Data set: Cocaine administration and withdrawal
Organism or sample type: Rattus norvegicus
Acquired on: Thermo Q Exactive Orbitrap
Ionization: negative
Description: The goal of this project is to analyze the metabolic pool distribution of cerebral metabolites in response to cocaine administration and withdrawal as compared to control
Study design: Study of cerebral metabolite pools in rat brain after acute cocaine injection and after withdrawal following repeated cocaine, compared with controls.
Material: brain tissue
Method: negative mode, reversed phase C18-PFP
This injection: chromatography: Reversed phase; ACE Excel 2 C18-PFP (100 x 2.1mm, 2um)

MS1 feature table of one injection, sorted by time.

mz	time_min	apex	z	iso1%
297.2	5.23	9.5e5	-	-
282.3	5.23	8.5e4	-	-
354.3	5.23	5.8e4	-	-
249.2	5.24	2.4e7	1	16
498.9	5.24	9.6e5	1	41
474.4	5.24	2.6e5	-	-
439.2	5.24	1.8e5	-	-
475.1	5.24	1.5e5	-	-
237.2	5.24	1.3e5	1	22
475.8	5.24	1.3e5	1	20
273.1	5.24	1.1e5	-	-
450.5	5.24	6.8e4	-	-
656.3	5.24	5.8e4	-	-
441.2	5.24	5.3e4	-	-
213.2	5.24	3.1e7	1	13
299.2	5.24	4.9e6	1	18
462.9	5.24	4.0e5	1	29
498.4	5.24	3.9e5	-	-
462.3	5.24	3.9e5	-	-
591.3	5.24	2.0e5	-	-
259.0	5.24	1.5e5	-	-
548.3	5.24	5.7e4	-	-
365.1	5.25	6.7e4	-	-
281.2	5.26	4.0e5	-	-
354.9	5.26	1.5e5	1	29
233.2	5.26	9.8e4	1	16
398.3	5.26	9.6e4	-	-
293.3	5.26	7.4e4	-	-
385.0	5.26	5.9e4	1	32
875.3	5.26	5.8e4	-	-
399.9	5.26	5.9e4	1	31
275.2	5.27	7.3e6	1	19
331.3	5.27	4.0e5	-	-
263.2	5.27	1.7e5	-	-
550.9	5.27	6.4e4	-	-
311.2	5.27	6.5e5	1	16
251.2	5.28	1.2e7	1	18
239.2	5.28	4.1e6	1	17
617.3	5.28	1.7e6	1	27
291.2	5.28	3.5e5	1	21
